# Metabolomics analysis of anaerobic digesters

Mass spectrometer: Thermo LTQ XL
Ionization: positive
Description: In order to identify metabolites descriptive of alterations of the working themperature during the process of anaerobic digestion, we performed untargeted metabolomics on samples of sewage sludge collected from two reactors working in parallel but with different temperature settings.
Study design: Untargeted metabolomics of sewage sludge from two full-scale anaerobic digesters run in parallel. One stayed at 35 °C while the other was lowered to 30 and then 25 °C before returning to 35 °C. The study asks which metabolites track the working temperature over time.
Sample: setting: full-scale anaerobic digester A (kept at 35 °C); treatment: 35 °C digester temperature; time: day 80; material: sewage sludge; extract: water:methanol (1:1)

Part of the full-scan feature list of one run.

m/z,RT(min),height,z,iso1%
453.786,8.45,1.0e4,-,-
146.099,8.45,9.4e3,-,-
64.015,8.47,2.4e5,-,-
178.125,8.47,2.7e4,-,-
205.097,8.47,2.0e4,-,-
109.076,8.47,1.7e4,-,-
293.127,8.47,1.4e4,-,-
510.243,8.47,1.4e4,2,85
281.189,8.47,1.3e4,-,-
83.060,8.47,9.0e3,-,-
408.954,8.47,8.8e3,-,-
345.170,8.47,8.2e3,-,-
346.163,8.47,7.6e3,-,-
60.044,8.48,3.5e5,-,-
314.280,8.48,1.1e4,-,-
490.317,8.48,9.8e3,-,-
355.023,8.48,8.4e3,-,-
129.102,8.48,8.3e3,-,-
288.117,8.50,1.7e4,-,-
212.086,8.50,1.1e4,-,-
453.285,8.51,2.7e4,-,-
532.255,8.51,1.6e4,-,-
146.094,8.51,1.4e4,-,-
82.970,8.51,9.1e3,-,-
485.763,8.53,1.8e4,-,-
60.044,8.54,3.3e5,-,-
463.749,8.54,1.7e4,-,-
109.075,8.54,1.3e4,-,-
73.076,8.54,9.6e3,-,-
163.968,8.54,8.6e3,-,-
204.995,8.54,8.4e3,-,-
120.081,8.54,7.6e3,-,-
166.086,8.56,1.4e5,-,-
522.293,8.56,1.4e4,-,-
164.119,8.56,8.9e3,-,-
286.106,8.57,1.6e4,-,-
511.326,8.59,4.2e4,2,54
302.207,8.59,2.7e4,-,-
521.791,8.60,2.8e4,-,-
98.975,8.60,7.7e3,-,-
117.113,8.62,1.4e5,-,-
166.086,8.62,1.2e5,-,-
130.097,8.62,1.2e4,-,-
56.049,8.62,8.9e3,-,-
475.298,8.63,2.7e4,-,-
348.289,8.63,1.1e4,-,-
326.068,8.63,8.1e3,-,-
268.096,8.65,2.3e4,-,-
325.068,8.65,1.2e4,-,-
64.015,8.66,2.3e5,-,-
286.120,8.66,2.0e4,-,-
107.055,8.66,7.7e3,-,-
60.044,8.68,3.4e5,1,3
543.804,8.68,2.2e4,-,-
475.800,8.68,1.3e4,-,-
74.096,8.69,8.3e4,-,-
153.089,8.69,7.0e4,-,-
155.086,8.69,2.4e4,-,-
81.987,8.69,2.1e4,-,-
316.223,8.69,1.9e4,-,-
497.812,8.69,1.8e4,-,-
332.218,8.69,1.6e4,-,-
278.955,8.69,1.3e4,-,-
571.392,8.69,8.2e3,-,-
104.106,8.69,7.8e3,-,-
533.339,8.71,3.8e4,2,82
488.306,8.71,8.6e3,-,-
544.305,8.72,1.4e4,-,-
164.116,8.72,1.2e4,-,-
334.045,8.72,8.8e3,-,-
114.892,8.72,8.5e3,-,-
554.268,8.74,1.0e4,-,-
98.975,8.74,7.8e3,-,-
126.021,8.75,3.7e4,-,-
286.106,8.75,2.3e4,-,-
507.775,8.75,1.9e4,2,61
318.202,8.75,1.7e4,-,-
510.318,8.75,8.6e3,-,-
139.990,8.75,8.0e3,-,-
497.310,8.77,2.5e4,-,-
287.116,8.78,1.3e5,-,-
222.005,8.78,8.0e3,-,-
565.817,8.80,2.0e4,2,77
105.042,8.80,1.0e4,-,-
217.154,8.81,3.8e4,-,-
555.352,8.81,3.8e4,2,68
519.323,8.81,2.4e4,-,-
325.073,8.83,2.1e4,-,-
576.282,8.83,1.3e4,2,76
164.116,8.83,1.2e4,-,-
288.118,8.83,1.1e4,-,-
166.113,8.83,1.0e4,-,-
60.055,8.86,2.3e4,-,-
391.283,8.86,8.0e3,-,-
303.031,8.86,8.0e3,-,-
201.026,8.87,1.7e4,-,-
114.091,8.87,1.5e4,-,-
129.102,8.87,1.1e4,-,-
540.254,8.87,8.6e3,-,-
60.044,8.89,3.4e5,-,-
